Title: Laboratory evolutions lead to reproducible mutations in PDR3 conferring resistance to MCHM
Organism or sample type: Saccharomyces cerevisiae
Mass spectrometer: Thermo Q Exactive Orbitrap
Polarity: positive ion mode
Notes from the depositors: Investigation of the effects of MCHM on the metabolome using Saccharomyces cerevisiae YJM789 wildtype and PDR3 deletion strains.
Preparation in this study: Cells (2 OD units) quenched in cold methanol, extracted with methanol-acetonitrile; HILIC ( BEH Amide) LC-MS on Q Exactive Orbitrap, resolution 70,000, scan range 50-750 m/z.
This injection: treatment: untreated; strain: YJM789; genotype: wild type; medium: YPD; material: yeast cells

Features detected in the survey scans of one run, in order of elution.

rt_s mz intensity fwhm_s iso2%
163 134.574 8.4e5 3 -
163 194.632 7.9e5 6 -
163 554.305 7.1e5 3 -
163 238.640 6.4e5 8 -
163 107.554 6.3e5 4 -
163 313.630 5.6e5 3 -
163 114.563 5.6e5 4 -
163 338.176 5.5e5 4 -
163 198.088 4.0e5 3 -
163 245.647 3.4e5 6 -
163 194.619 2.9e5 8 -
163 230.630 2.6e5 10 -
163 388.255 2.0e5 9 -
163 88.510 1.9e5 22 -
163 402.246 1.8e5 9 -
164 313.175 1.9e6 4 -
164 342.177 8.4e5 4 -
164 308.669 7.0e5 3 -
164 350.685 5.8e5 4 -
164 419.213 5.4e5 3 -
164 201.627 4.9e5 13 -
164 625.343 4.4e5 4 -
164 374.240 4.2e5 7 -
164 209.619 4.1e5 11 -
164 143.118 3.2e5 6 -
164 158.105 2.1e5 5 -
164 97.040 2.0e5 68 -
165 446.736 1.8e6 3 -
165 597.336 1.3e6 3 -
165 263.653 1.2e6 4 -
165 322.181 8.0e5 3 -
165 202.629 7.3e5 6 -
165 690.345 5.3e5 3 -
165 188.176 5.2e5 7 -
165 216.135 4.5e5 7 -
165 214.096 4.5e5 3 -
165 198.106 4.1e5 5 -
165 223.142 3.6e5 6 -
165 196.095 3.5e5 3 -
165 245.169 3.2e5 9 -
165 259.153 2.8e5 12 -
165 259.140 2.5e5 7 -
165 224.642 2.5e5 5 -
165 265.140 2.3e5 4 -
165 181.114 2.2e5 4 -
165 275.974 1.7e5 9 -
166 145.577 1.9e6 4 -
166 290.146 1.5e6 9 -
166 151.097 1.4e6 6 -
166 128.068 1.4e6 3 -
166 400.231 1.2e6 4 -
166 193.624 1.1e6 4 -
166 129.066 9.9e5 5 -
166 288.653 7.6e5 3 -
166 236.150 6.3e5 9 -
166 235.080 6.1e5 4 -
166 229.130 5.4e5 5 -
166 308.177 5.2e5 4 -
166 431.215 4.3e5 5 -
166 120.061 4.1e5 2 -
166 231.140 3.8e5 6 -
166 440.238 3.7e5 4 -
166 202.624 3.1e5 5 -
166 260.142 2.8e5 5 -
167 321.185 1.9e6 3 -
167 195.621 1.6e6 4 -
167 270.120 1.3e6 4 -
167 301.187 1.3e6 4 -
167 221.624 1.2e6 3 -
167 193.611 9.9e5 4 -
167 400.219 7.9e5 3 -
167 257.143 6.5e5 4 -
167 272.658 6.0e5 4 -
167 252.145 5.7e5 8 -
167 229.143 4.4e5 6 -
167 267.150 4.3e5 5 -
167 245.137 3.7e5 12 -
167 238.148 3.2e5 10 -
167 260.002 1.7e5 13 -
168 456.233 1.5e6 4 -
168 123.582 1.2e6 4 -
168 414.222 8.8e5 4 -
168 287.663 3.3e5 5 -
168 300.671 3.1e5 3 -
168 273.648 2.3e5 9 -
168 61.049 1.7e5 17 -
168 200.076 1.5e6 4 -
168 122.058 1.4e6 3 -
168 570.300 8.1e5 4 -
168 231.632 7.9e5 6 -
168 399.145 6.4e5 5 -
168 437.207 6.3e5 4 -
168 414.235 6.1e5 4 -
168 682.364 6.1e5 4 -
168 207.627 5.7e5 3 -
168 228.596 5.6e5 5 -
168 139.098 5.3e5 5 -
168 215.127 5.0e5 6 -
168 164.093 4.3e5 3 -
168 309.166 4.2e5 6 -
168 206.619 3.6e5 5 -
168 298.097 3.6e5 4 -
168 179.608 2.8e5 6 -
168 360.224 2.7e5 6 -
169 159.095 1.8e6 6 -
169 143.579 1.5e6 4 -
169 432.220 1.4e6 4 -
169 262.140 1.4e6 6 -
169 129.576 1.1e6 4 -
169 528.770 9.5e5 3 -
169 131.574 9.5e5 6 -
169 117.076 9.3e5 4 -
169 150.090 8.8e5 4 -
169 180.616 8.7e5 7 -
169 428.200 7.5e5 2 -
169 129.582 6.8e5 4 -
169 173.608 6.3e5 8 -
169 564.283 6.3e5 3 -
169 544.273 6.1e5 5 -
169 411.217 5.5e5 4 -
169 146.081 5.4e5 6 -
169 237.632 5.3e5 3 -
169 538.219 4.3e5 3 -
169 407.209 4.3e5 4 -
169 139.083 3.9e5 3 -
169 244.130 3.8e5 6 -
169 358.683 3.4e5 4 -
169 224.624 2.1e5 5 -
169 238.117 1.8e5 4 -
170 430.212 1.9e6 4 -
170 275.172 1.7e6 6 -
170 398.209 1.6e6 4 -
170 404.214 1.3e6 4 -
170 70.066 1.1e6 6 -
170 480.225 1.1e6 4 -
170 233.138 8.1e5 4 -
170 267.120 7.4e5 6 -
170 457.733 7.2e5 3 -
170 336.669 7.1e5 5 -
170 93.572 7.1e5 4 -
170 157.109 6.3e5 4 -
170 237.619 6.2e5 4 -
170 332.562 6.0e5 12 -
170 112.087 5.9e5 6 -
170 103.073 5.6e5 3 -
170 301.661 5.4e5 3 -
170 180.603 5.2e5 8 -
170 398.166 5.1e5 3 -
170 174.100 5.1e5 4 -
170 160.103 3.8e5 4 -
170 137.589 3.7e5 4 -
170 344.175 3.2e5 4 -
170 158.603 3.1e5 5 -
170 235.622 2.2e5 6 -
171 145.097 1.5e6 5 -
171 416.225 1.3e6 3 -
171 115.579 1.1e6 4 -
171 172.090 9.2e5 4 -
171 394.692 7.6e5 5 -
171 194.601 7.2e5 4 -
171 114.085 6.6e5 4 -
171 224.132 5.5e5 4 -
171 201.609 5.5e5 3 -
171 181.594 4.9e5 2 -
171 214.130 4.8e5 5 -
171 125.086 4.4e5 3 -
171 61.042 4.2e5 6 -
171 428.730 4.0e5 5 -
171 245.125 3.9e5 3 -
171 359.171 3.7e5 3 -
171 273.156 3.4e5 6 -
171 563.773 3.4e5 3 -
171 159.077 3.4e5 3 -
171 89.108 2.7e5 3 -
171 237.127 2.0e5 8 -
172 329.182 1.8e6 4 -
172 142.098 1.1e6 4 -
172 387.691 1.0e6 5 -
172 143.106 1.0e6 5 -
172 188.613 9.2e5 4 -
172 549.776 8.7e5 4 -
172 158.087 8.2e5 5 -
172 352.664 8.2e5 3 -
172 171.082 8.2e5 5 -
172 393.211 6.6e5 4 -
172 718.345 5.2e5 4 -
172 194.614 4.0e5 6 -
172 231.122 3.6e5 3 -
172 295.630 3.4e5 4 -
172 341.157 2.7e5 3 -
172 160.085 1.7e6 4 -
172 356.691 1.5e6 4 -
172 248.137 1.5e6 4 -
172 131.579 1.2e6 5 -
172 209.606 1.1e6 4 -
172 439.728 1.0e6 5 -
172 187.606 9.3e5 4 -
172 305.182 9.1e5 5 -
172 253.117 8.5e5 4 -
172 521.763 8.2e5 4 -
172 262.151 7.8e5 5 -
172 294.168 7.2e5 4 -
172 145.085 6.6e5 4 -
172 260.112 5.2e5 5 -
172 629.800 5.2e5 4 -
172 319.162 4.7e5 6 -
172 186.124 4.6e5 4 -
172 586.270 4.4e5 4 -
172 274.127 3.7e5 5 -
172 148.089 3.6e5 3 -
172 393.194 3.5e5 3 -
172 258.145 2.2e5 5 -
173 271.650 1.7e6 5 -
173 301.649 1.3e6 4 -
173 129.103 1.3e6 8 -
173 189.105 8.2e5 5 -
173 473.716 7.6e5 6 -
173 195.603 7.3e5 9 -
173 202.598 4.4e5 7 -
173 275.125 4.3e5 6 -
173 246.109 4.2e5 5 -
173 289.162 4.2e5 6 -
173 324.651 3.6e5 3 -
173 415.206 3.5e5 3 -
173 323.164 3.4e5 3 -
174 351.675 1.9e6 3 -
174 110.016 1.6e6 3 -
174 343.677 1.2e6 5 -
174 416.196 1.1e6 3 -
174 266.161 9.8e5 4 -
174 524.763 9.3e5 3 -
174 134.086 6.4e5 4 -
174 123.056 5.5e5 24 -
174 344.667 5.5e5 4 -
174 473.218 4.5e5 3 -
174 110.015 4.2e5 13 -
174 160.090 4.0e5 4 -
174 175.108 3.7e5 5 -
174 182.976 3.1e5 3 -
174 163.991 3.0e5 22 -
174 359.522 2.1e5 6 -
174 195.609 2.0e5 4 -
175 131.082 1.9e6 5 -
175 261.156 1.4e6 5 -
175 131.035 1.4e6 22 -
175 532.268 1.2e6 4 -
175 527.880 9.7e5 3 -
175 262.123 8.9e5 4 -
175 419.214 8.7e5 3 -
175 380.684 7.2e5 5 -
175 201.603 6.1e5 3 -
175 434.200 5.6e5 5 -
175 252.127 5.5e5 7 -
175 340.472 5.2e5 4 -
175 280.637 4.3e5 4 -
175 448.214 4.3e5 4 -
175 420.209 3.8e5 5 -
175 588.275 3.4e5 5 -
175 230.612 3.3e5 6 -
175 523.724 3.3e5 3 -
175 369.662 2.5e5 4 -
175 316.156 2.2e5 6 -
176 498.741 1.4e6 4 -
176 369.693 1.1e6 4 -
176 146.087 1.0e6 3 -
176 396.161 9.7e5 3 -
176 437.699 7.8e5 5 -
176 451.712 6.7e5 4 -
176 396.412 5.6e5 3 -
176 510.204 4.5e5 3 -
176 248.148 3.9e5 22 -
176 181.606 3.8e5 6 -
176 223.124 3.5e5 6 -
176 166.600 3.4e5 7 -
176 291.167 3.2e5 4 -
176 131.032 2.4e5 7 -
176 73.532 2.2e5 13 -
176 110.016 1.8e6 9 -
176 90.009 1.8e6 22 -
176 88.510 1.6e6 16 -
176 109.525 1.4e6 22 -
176 266.628 1.3e6 4 -
176 462.863 1.1e6 3 -
176 365.672 1.0e6 5 -
176 464.231 9.4e5 4 -
176 111.024 9.2e5 12 -
176 447.725 9.0e5 4 -
176 347.399 8.8e5 4 -
176 347.650 6.5e5 3 -
176 383.486 6.2e5 3 -
176 458.704 5.1e5 5 -
176 182.978 3.7e5 6 -
176 185.964 3.3e5 10 -
176 154.984 3.2e5 11 -
176 155.987 3.0e5 18 -
176 128.951 2.2e5 62 -
176 67.997 2.0e5 10 -
177 589.794 1.9e6 3 -
177 175.090 1.8e6 4 -
177 129.536 9.4e5 22 -
177 411.505 6.4e5 3 -
177 512.246 4.6e5 4 -
177 335.156 4.3e5 4 -
177 110.027 4.2e5 22 -
177 266.640 4.2e5 3 -
177 206.477 3.7e5 10 -
177 188.595 3.6e5 8 -
177 349.172 3.4e5 4 -
177 474.238 3.3e5 3 -
177 345.165 3.2e5 3 -
177 415.704 3.1e5 6 -
177 178.562 2.3e5 10 -
177 142.961 1.8e5 8 -
177 261.037 1.4e5 8 -
177 140.036 1.4e5 6 -
178 383.696 1.7e6 5 -
178 718.824 1.2e6 3 -
178 404.670 8.2e5 5 -
178 279.648 7.1e5 5 -
178 497.525 6.8e5 3 -
178 275.974 6.4e5 14 -
178 373.395 5.1e5 3 -
178 214.779 4.3e5 3 -
178 282.911 4.2e5 21 -
178 192.585 4.0e5 3 -
178 373.646 3.9e5 3 -
178 400.201 3.8e5 5 -
178 523.232 2.9e5 3 -
178 314.159 2.6e5 6 -
178 154.997 2.2e5 9 -
178 147.971 2.1e5 20 -
178 110.029 2.0e5 4 -
178 217.105 1.7e5 7 -
178 547.399 1.6e5 12 -
178 199.009 1.6e5 7 -
179 110.024 1.5e6 22 -
179 504.249 1.2e6 4 -
179 558.750 1.1e6 4 -
179 329.163 1.1e6 4 -
179 378.188 9.8e5 4 -
179 347.157 8.2e5 4 -
179 205.017 6.2e5 22 -
179 308.159 5.4e5 4 -
179 514.742 4.2e5 3 -
179 61.042 3.8e5 10 -
179 234.132 3.5e5 22 -
179 137.988 3.3e5 26 -
179 197.013 3.0e5 22 -
179 110.032 2.0e5 7 -
179 380.887 1.7e5 8 -
179 208.971 1.6e5 9 -
179 305.900 1.5e5 3 -
179 69.496 1.1e5 5 -
180 234.957 1.9e6 23 -
180 138.495 1.4e6 23 -
180 234.948 1.0e6 22 -
180 495.580 8.8e5 4 -
180 110.026 8.1e5 22 -
180 365.180 7.0e5 4 -
180 472.228 6.3e5 4 -
180 182.993 4.2e5 14 -
180 377.660 4.0e5 4 -
180 288.635 3.7e5 4 -
180 182.993 3.3e5 9 -
180 110.008 2.8e5 10 -
180 184.989 2.3e5 10 -
180 375.898 2.1e5 6 -
180 215.980 2.0e5 10 -
180 117.982 1.8e5 7 -
180 342.189 1.8e5 10 -
180 118.123 1.6e5 11 -
180 182.996 1.5e5 6 -
180 319.285 1.5e5 10 -
180 151.023 1.4e5 7 -
180 189.598 1.4e5 5 -
180 162.046 1.1e5 6 -
180 544.747 1.1e6 4 -
180 459.712 8.7e5 4 -
180 607.774 8.7e5 3 -
180 423.701 6.9e5 3 -
180 330.669 4.9e5 3 -
180 110.036 3.8e5 6 -
180 381.474 3.2e5 3 -
180 423.491 3.2e5 3 -
180 305.994 2.8e5 21 -
180 295.114 2.1e5 3 -
180 316.163 1.8e5 3 -
180 260.002 1.8e5 10 -
180 283.152 1.5e5 6 -
180 394.680 1.4e5 3 -
181 468.699 1.9e6 4 -
181 330.775 4.1e5 4 -
181 209.946 3.2e5 14 -
181 201.478 2.8e5 10 -
181 546.239 1.8e5 6 -
182 110.017 1.5e6 12 -
182 500.912 1.1e6 4 -
182 605.551 3.7e5 3 -
182 202.995 1.8e5 8 -
182 112.087 1.2e5 3 -
